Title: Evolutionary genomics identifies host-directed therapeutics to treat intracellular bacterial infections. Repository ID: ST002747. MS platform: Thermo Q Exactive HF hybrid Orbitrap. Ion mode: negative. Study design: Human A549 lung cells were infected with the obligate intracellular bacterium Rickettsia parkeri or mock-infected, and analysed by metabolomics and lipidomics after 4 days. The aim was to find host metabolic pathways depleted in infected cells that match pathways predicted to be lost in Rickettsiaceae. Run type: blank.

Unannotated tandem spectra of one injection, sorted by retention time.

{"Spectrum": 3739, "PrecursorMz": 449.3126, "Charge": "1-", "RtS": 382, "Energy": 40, "mzs": [301.7899, 67.9488, 123.8666, 94.9632], "intensities": [1000, 562, 534, 462]}

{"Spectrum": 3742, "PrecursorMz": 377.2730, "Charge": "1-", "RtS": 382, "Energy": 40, "mzs": [301.7898, 72.8833, 248.0063, 320.6944, 113.0862], "intensities": [1000, 672, 663, 587, 571]}

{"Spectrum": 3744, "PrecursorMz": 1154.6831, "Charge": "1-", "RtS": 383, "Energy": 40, "mzs": [395.3899, 301.7786, 268.7055, 384.4709, 319.9661, 109.0831], "intensities": [1000, 146, 93, 81, 79, 72]}

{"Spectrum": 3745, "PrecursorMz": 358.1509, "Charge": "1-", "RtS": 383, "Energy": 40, "mzs": [59.0125, 184.0440, 301.8012, 50.9743], "intensities": [1000, 806, 443, 344]}

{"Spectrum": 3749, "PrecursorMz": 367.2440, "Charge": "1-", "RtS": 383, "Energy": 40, "mzs": [301.7870, 238.2218, 360.8901, 196.7838, 68.0286, 197.9491], "intensities": [1000, 751, 606, 598, 589, 559]}

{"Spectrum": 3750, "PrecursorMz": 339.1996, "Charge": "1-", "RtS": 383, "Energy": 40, "mzs": [339.1997, 183.0110, 301.7931, 182.1303, 144.9233, 184.0195], "intensities": [1000, 437, 70, 38, 37, 36]}

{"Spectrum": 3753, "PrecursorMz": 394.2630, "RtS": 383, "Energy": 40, "mzs": [61.9871, 301.7946, 59.0126, 157.8552, 290.0910, 66.9856], "intensities": [1000, 235, 210, 195, 192, 145]}

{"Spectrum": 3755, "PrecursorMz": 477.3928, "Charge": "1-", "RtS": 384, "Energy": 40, "mzs": [395.3898, 477.3916, 301.7937, 335.8527, 59.0127, 260.8533], "intensities": [1000, 326, 224, 134, 121, 99]}

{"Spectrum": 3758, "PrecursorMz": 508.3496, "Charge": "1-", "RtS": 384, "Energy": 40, "mzs": [61.9871, 301.8127, 301.7726, 129.8408, 114.9985, 222.1906, 97.0655, 70.0890], "intensities": [1000, 303, 222, 139, 138, 136, 127, 119]}

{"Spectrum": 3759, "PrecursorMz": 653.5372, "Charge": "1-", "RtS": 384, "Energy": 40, "mzs": [59.0127, 301.7973, 293.3069, 365.7151, 490.1274, 56.9559, 52.0693, 69.0561], "intensities": [1000, 393, 263, 237, 236, 217, 212, 210]}

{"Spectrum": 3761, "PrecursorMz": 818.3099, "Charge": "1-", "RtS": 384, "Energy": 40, "mzs": [59.0125, 312.2909, 301.7936, 125.9088], "intensities": [1000, 56, 55, 32]}

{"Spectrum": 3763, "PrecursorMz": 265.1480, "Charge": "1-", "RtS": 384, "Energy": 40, "mzs": [96.9589, 265.1478, 134.2925, 136.7763], "intensities": [1000, 954, 33, 31]}

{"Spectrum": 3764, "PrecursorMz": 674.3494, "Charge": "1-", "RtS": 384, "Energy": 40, "mzs": [367.3580, 105.9957, 674.3438, 301.7886, 63.9614, 189.0921], "intensities": [1000, 199, 144, 130, 87, 74]}

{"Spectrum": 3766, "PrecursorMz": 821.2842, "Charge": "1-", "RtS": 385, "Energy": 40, "mzs": [61.9871, 301.7998, 677.3735, 245.1783, 631.1595, 61.0091], "intensities": [1000, 183, 94, 85, 81, 78]}

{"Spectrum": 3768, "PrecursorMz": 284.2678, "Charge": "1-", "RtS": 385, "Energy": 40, "mzs": [284.2672, 160.8556, 179.8017, 114.9322, 103.9045], "intensities": [1000, 41, 41, 39, 35]}

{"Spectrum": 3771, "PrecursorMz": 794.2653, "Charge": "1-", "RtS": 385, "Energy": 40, "mzs": [301.7968, 643.7453, 702.5785, 215.9008, 131.0447, 55.9017], "intensities": [1000, 423, 419, 415, 330, 325]}

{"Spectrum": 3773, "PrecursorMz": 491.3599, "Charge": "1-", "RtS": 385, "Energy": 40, "mzs": [252.0904, 301.7782, 395.3905, 290.6940, 153.8263], "intensities": [1000, 958, 936, 783, 742]}

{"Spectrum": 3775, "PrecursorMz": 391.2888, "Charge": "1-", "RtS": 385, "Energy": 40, "mzs": [59.0125], "intensities": [1000]}

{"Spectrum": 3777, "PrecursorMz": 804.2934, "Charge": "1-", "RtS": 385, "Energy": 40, "mzs": [301.7858, 306.9462, 794.0068, 310.6768], "intensities": [1000, 600, 598, 535]}

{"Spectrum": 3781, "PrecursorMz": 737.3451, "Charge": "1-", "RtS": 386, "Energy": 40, "mzs": [61.9870, 367.3581, 301.7867, 65.0951, 259.1501, 240.9877, 79.9970, 219.0014, 590.4697, 208.2419], "intensities": [1000, 230, 207, 171, 156, 129, 124, 122, 121, 117]}

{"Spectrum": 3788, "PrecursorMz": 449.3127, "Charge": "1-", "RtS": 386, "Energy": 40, "mzs": [301.7874, 188.0895, 97.9263, 258.8337], "intensities": [1000, 888, 716, 651]}

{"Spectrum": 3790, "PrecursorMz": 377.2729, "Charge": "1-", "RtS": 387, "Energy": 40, "mzs": [301.7841, 160.9932, 165.8715, 158.1046], "intensities": [1000, 808, 786, 707]}

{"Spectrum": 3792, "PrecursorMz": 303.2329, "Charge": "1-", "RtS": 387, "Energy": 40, "mzs": [303.2333, 259.2405], "intensities": [1000, 83]}

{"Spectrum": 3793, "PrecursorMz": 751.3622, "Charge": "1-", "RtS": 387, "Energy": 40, "mzs": [61.9871, 301.7904, 138.8191, 358.4393], "intensities": [1000, 215, 127, 109]}

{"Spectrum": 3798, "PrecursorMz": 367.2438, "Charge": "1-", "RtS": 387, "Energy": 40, "mzs": [301.8027, 75.5056, 107.4553, 92.2530, 56.2697, 53.9245, 90.7474], "intensities": [1000, 807, 745, 676, 660, 613, 579]}

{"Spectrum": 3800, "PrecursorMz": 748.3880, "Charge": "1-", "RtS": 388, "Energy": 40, "mzs": [59.0125, 61.9872, 301.7848, 384.8787, 86.0433, 642.9999, 245.8295, 89.9198], "intensities": [1000, 642, 388, 231, 225, 224, 219, 191]}

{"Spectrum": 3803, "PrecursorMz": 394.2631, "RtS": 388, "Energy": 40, "mzs": [61.9871, 301.7977, 163.1922, 211.0491], "intensities": [1000, 231, 210, 176]}

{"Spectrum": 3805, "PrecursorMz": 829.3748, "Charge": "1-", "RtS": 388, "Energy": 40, "mzs": [61.9871, 582.1777, 301.8024, 213.7627, 270.3193, 463.3986, 797.5507, 181.0966, 301.7643], "intensities": [1000, 110, 106, 102, 101, 97, 93, 90, 78]}

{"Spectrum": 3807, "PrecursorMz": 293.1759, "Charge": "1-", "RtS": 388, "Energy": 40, "mzs": [221.1543, 293.1781, 236.1049, 193.1591, 220.1473, 96.9590, 136.0880, 192.1154, 249.1842, 274.8788, 73.9215, 130.0560, 73.9268], "intensities": [1000, 761, 736, 618, 469, 329, 265, 222, 117, 99, 78, 78, 77]}

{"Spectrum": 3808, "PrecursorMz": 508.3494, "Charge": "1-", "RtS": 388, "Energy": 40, "mzs": [61.9870, 301.7774, 255.8474, 486.5460, 136.9854], "intensities": [1000, 261, 182, 180, 175]}

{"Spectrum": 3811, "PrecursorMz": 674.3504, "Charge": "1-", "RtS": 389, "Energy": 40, "mzs": [367.3590, 105.9957, 301.7886, 326.8589, 399.2635, 363.9208, 382.0839], "intensities": [1000, 280, 231, 158, 152, 137, 135]}

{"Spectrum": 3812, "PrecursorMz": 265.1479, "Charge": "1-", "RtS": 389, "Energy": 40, "mzs": [265.1482, 96.9590, 82.0668, 105.9578], "intensities": [1000, 963, 64, 58]}

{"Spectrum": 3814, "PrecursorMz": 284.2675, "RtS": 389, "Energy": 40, "mzs": [284.2678, 62.5057, 231.1943, 105.7569, 116.2585, 98.9060], "intensities": [1000, 56, 50, 48, 45, 45]}

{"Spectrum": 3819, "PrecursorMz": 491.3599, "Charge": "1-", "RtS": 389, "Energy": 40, "mzs": [301.7787, 174.1877, 224.8380, 317.0687, 108.9009, 146.0986, 111.9624], "intensities": [1000, 637, 524, 495, 488, 482, 470]}

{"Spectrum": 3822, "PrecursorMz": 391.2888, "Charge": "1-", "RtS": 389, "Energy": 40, "mzs": [59.0126], "intensities": [1000]}

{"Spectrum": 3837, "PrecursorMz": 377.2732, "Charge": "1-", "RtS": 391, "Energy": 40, "mzs": [301.8055, 301.7732, 368.9480, 74.8934, 201.9797], "intensities": [1000, 738, 577, 499, 497]}

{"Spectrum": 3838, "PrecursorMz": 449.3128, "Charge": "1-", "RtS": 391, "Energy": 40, "mzs": [301.8117, 437.0410, 267.7262, 95.9045, 91.1278], "intensities": [1000, 987, 954, 868, 809]}

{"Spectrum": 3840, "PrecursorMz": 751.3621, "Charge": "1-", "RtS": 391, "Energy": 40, "mzs": [61.9870, 301.7797, 221.0203, 733.5934, 507.9023, 80.0096, 120.9802, 135.0567], "intensities": [1000, 166, 136, 130, 119, 107, 99, 97]}

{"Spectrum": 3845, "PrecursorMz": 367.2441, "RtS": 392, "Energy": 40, "mzs": [117.5223, 133.5049, 106.9887, 65.9958], "intensities": [1000, 942, 881, 811]}

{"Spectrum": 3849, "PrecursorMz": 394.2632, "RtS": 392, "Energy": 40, "mzs": [61.9871, 301.7917, 121.8721, 89.8632], "intensities": [1000, 164, 154, 153]}

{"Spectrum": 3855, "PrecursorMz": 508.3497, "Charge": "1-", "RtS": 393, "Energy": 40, "mzs": [61.9870, 301.7740, 229.2545, 116.9583], "intensities": [1000, 267, 204, 195]}

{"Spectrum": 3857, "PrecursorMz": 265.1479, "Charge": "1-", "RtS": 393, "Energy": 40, "mzs": [96.9589, 265.1481, 258.7756, 74.9779], "intensities": [1000, 916, 73, 61]}

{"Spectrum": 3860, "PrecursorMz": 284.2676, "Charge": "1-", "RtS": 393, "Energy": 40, "mzs": [284.2675, 121.3009, 251.7728, 96.3812], "intensities": [1000, 50, 45, 40]}

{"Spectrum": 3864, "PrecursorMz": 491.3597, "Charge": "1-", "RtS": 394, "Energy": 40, "mzs": [301.7797, 60.0001, 86.0209, 194.7747], "intensities": [1000, 417, 377, 338]}

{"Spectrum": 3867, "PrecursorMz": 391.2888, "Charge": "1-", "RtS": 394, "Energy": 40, "mzs": [59.0125], "intensities": [1000]}

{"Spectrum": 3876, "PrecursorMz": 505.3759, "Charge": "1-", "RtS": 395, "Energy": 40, "mzs": [59.0125, 301.7815, 302.8636, 350.9454], "intensities": [1000, 215, 72, 65]}

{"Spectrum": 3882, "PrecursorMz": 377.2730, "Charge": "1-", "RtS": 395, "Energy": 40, "mzs": [301.8038, 224.0844, 54.9862, 139.9799, 54.0552], "intensities": [1000, 570, 422, 415, 373]}

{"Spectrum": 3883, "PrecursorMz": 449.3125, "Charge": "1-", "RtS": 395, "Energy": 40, "mzs": [218.9981, 84.8274, 119.0593, 187.7129, 90.1572, 91.2614, 131.1814], "intensities": [1000, 942, 928, 883, 879, 855, 818]}

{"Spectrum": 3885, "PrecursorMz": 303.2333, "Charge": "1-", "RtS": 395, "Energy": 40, "mzs": [303.2331, 112.1307], "intensities": [1000, 62]}

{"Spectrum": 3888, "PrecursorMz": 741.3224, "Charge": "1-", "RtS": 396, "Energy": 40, "mzs": [61.9871, 301.7924, 232.9607, 324.2030, 299.7118, 657.6136, 173.1299, 225.2622], "intensities": [1000, 163, 160, 158, 144, 142, 135, 121]}

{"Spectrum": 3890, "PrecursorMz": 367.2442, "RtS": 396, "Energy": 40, "mzs": [301.8032, 292.8045, 178.1317], "intensities": [1000, 948, 858]}

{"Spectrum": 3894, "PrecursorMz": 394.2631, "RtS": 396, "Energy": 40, "mzs": [61.9872, 301.7865, 297.9550, 53.9223, 85.8940], "intensities": [1000, 281, 143, 140, 137]}

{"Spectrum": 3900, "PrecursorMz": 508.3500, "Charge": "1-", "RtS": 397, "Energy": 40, "mzs": [61.9871, 301.7969, 415.0786, 397.4414, 415.1599], "intensities": [1000, 549, 181, 159, 126]}

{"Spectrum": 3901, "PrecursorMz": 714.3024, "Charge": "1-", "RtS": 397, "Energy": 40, "mzs": [301.8095, 301.7669, 233.0293, 144.0786, 108.1355, 102.9694], "intensities": [1000, 467, 346, 314, 293, 291]}

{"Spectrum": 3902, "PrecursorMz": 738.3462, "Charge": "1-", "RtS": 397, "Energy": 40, "mzs": [59.0126, 301.7941, 508.0771, 165.9277, 166.1390], "intensities": [1000, 151, 105, 102, 91]}

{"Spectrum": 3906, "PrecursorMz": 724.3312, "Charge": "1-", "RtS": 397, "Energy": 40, "mzs": [301.8098, 301.7767, 104.9384, 80.0812], "intensities": [1000, 830, 513, 467]}

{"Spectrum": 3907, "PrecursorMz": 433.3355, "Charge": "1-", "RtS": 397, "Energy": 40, "mzs": [59.0124, 301.7953, 101.6563, 76.0197, 86.2402], "intensities": [1000, 323, 169, 163, 162]}

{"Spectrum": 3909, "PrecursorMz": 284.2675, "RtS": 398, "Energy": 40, "mzs": [284.2673, 60.3139, 152.5377, 280.1078, 116.7984, 136.4025, 51.9110], "intensities": [1000, 29, 26, 25, 25, 25, 24]}

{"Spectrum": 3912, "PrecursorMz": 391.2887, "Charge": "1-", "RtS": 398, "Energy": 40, "mzs": [59.0125], "intensities": [1000]}

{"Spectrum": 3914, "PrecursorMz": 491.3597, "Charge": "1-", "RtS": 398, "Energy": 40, "mzs": [301.7894, 129.9916, 229.8819, 283.3462], "intensities": [1000, 291, 249, 237]}

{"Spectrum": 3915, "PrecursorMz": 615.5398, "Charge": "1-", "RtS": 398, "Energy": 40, "mzs": [283.2641, 301.7782, 340.1057, 259.1968, 399.7325, 519.5779, 146.0436], "intensities": [1000, 37, 34, 34, 33, 32, 30]}

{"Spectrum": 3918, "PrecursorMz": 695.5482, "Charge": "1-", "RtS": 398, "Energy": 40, "mzs": [83.0490, 81.0337, 457.3189, 301.7903, 255.2341, 69.0336, 145.0494, 61.9875, 165.1250], "intensities": [1000, 344, 272, 185, 158, 139, 121, 93, 79]}

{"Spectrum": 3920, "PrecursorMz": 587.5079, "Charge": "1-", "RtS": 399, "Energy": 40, "mzs": [255.2330, 301.7906, 195.1864, 390.2798, 372.0558], "intensities": [1000, 85, 47, 47, 44]}
